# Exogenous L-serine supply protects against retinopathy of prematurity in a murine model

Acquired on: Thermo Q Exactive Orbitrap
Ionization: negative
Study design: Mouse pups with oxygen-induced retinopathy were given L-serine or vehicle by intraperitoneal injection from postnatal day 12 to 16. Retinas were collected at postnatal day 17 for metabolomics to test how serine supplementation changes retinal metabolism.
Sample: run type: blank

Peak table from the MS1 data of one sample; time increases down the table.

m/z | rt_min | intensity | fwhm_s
339.199 | 16.67 | 5.0e5 | 29
276.846 | 16.67 | 1.3e5 | 22
298.828 | 16.67 | 6.2e4 | 23
317.867 | 16.67 | 6.0e4 | 9
472.822 | 16.67 | 4.9e4 | 11
276.838 | 16.67 | 4.6e4 | 15
252.913 | 16.67 | 3.9e4 | 20
279.846 | 16.67 | 3.7e4 | 20
311.167 | 16.69 | 7.6e5 | 29
325.183 | 16.69 | 7.2e5 | 29
238.958 | 16.69 | 7.9e4 | 9
238.825 | 16.69 | 6.3e4 | 8
191.018 | 16.74 | 8.3e5 | 29
96.959 | 16.74 | 7.0e5 | 20
135.944 | 16.74 | 9.4e4 | 20
485.132 | 16.76 | 4.1e4 | 42
194.938 | 16.76 | 3.7e4 | 7
174.945 | 16.78 | 5.9e5 | 16
499.148 | 16.78 | 4.2e4 | 42
234.912 | 16.82 | 2.8e5 | 16
252.923 | 16.85 | 2.3e5 | 16
312.890 | 16.85 | 9.0e4 | 15
330.900 | 16.85 | 5.0e4 | 15
336.897 | 16.87 | 4.2e4 | 27
114.935 | 17.10 | 2.2e5 | 291
78.958 | 17.21 | 1.0e5 | 23
96.968 | 17.35 | 1.0e5 | 48
78.958 | 17.65 | 8.9e4 | 17
178.982 | 17.81 | 4.1e4 | 22
78.958 | 17.93 | 7.3e4 | 120
329.029 | 18.07 | 5.1e4 | 11
178.982 | 18.30 | 4.0e4 | 44
106.040 | 18.46 | 3.1e5 | 65
107.035 | 18.46 | 9.7e4 | 65
195.050 | 18.46 | 5.9e4 | 309
221.029 | 18.48 | 3.8e4 | 280
238.890 | 18.75 | 1.4e5 | 10
318.857 | 18.75 | 5.5e4 | 15
174.953 | 18.80 | 1.7e5 | 286
196.993 | 19.10 | 3.2e5 | 286
292.890 | 19.10 | 1.4e5 | 233
238.890 | 19.10 | 1.2e5 | 24
310.901 | 19.10 | 9.4e4 | 235
256.960 | 19.10 | 4.1e4 | 255
178.982 | 19.12 | 3.7e4 | 120
233.923 | 19.38 | 7.0e4 | 277
172.956 | 19.40 | 2.9e6 | 288
154.946 | 19.40 | 1.6e6 | 287
232.923 | 19.44 | 4.9e5 | 281
173.956 | 19.47 | 2.7e5 | 286
155.945 | 19.49 | 1.4e5 | 281
156.943 | 19.51 | 7.4e4 | 171
76.969 | 19.54 | 8.2e5 | 349
134.972 | 19.58 | 4.6e4 | 288
174.961 | 19.70 | 3.7e4 | 284
114.935 | 19.86 | 1.8e5 | 23
194.938 | 19.86 | 1.2e5 | 281
107.035 | 19.86 | 1.0e5 | 21
78.958 | 19.91 | 5.3e4 | 110
109.039 | 19.97 | 4.0e4 | 30
234.920 | 20.02 | 4.4e4 | 279
95.979 | 20.16 | 1.8e5 | 317
156.943 | 20.27 | 7.0e4 | 62
114.935 | 20.32 | 1.8e5 | 23
114.935 | 20.46 | 1.7e5 | 15
131.081 | 20.48 | 8.1e4 | 25
166.982 | 20.50 | 3.3e5 | 287
106.040 | 20.66 | 4.9e5 | 83
107.035 | 20.66 | 1.6e5 | 29
145.050 | 20.66 | 3.7e4 | 25
156.943 | 21.19 | 4.9e4 | 22
114.935 | 21.33 | 1.8e5 | 33
156.942 | 21.40 | 4.1e4 | 18
188.938 | 21.42 | 7.4e4 | 55
162.959 | 21.47 | 1.4e5 | 51
228.930 | 21.51 | 1.1e5 | 50
156.943 | 21.51 | 4.3e4 | 21
122.966 | 21.51 | 3.8e4 | 62
114.935 | 21.61 | 1.7e5 | 80
310.876 | 21.65 | 4.2e4 | 47
358.798 | 21.82 | 3.8e4 | 10
276.852 | 21.84 | 5.9e4 | 45
160.948 | 21.86 | 4.0e5 | 51
342.824 | 21.86 | 5.9e4 | 82
236.860 | 21.89 | 1.0e5 | 17
72.968 | 21.91 | 1.7e5 | 43
198.904 | 21.91 | 9.4e4 | 37
116.958 | 21.93 | 1.3e6 | 49
154.914 | 21.93 | 4.2e4 | 37
448.788 | 21.93 | 4.1e4 | 51
159.008 | 22.00 | 4.7e4 | 26
194.906 | 22.03 | 4.8e4 | 24
100.984 | 22.05 | 1.1e6 | 22
228.930 | 22.05 | 1.0e6 | 11
244.904 | 22.05 | 9.8e5 | 14
138.940 | 22.05 | 8.2e5 | 22
166.956 | 22.05 | 4.3e5 | 18
310.876 | 22.05 | 4.0e5 | 14
184.966 | 22.05 | 2.7e5 | 14
95.984 | 22.05 | 2.7e5 | 46
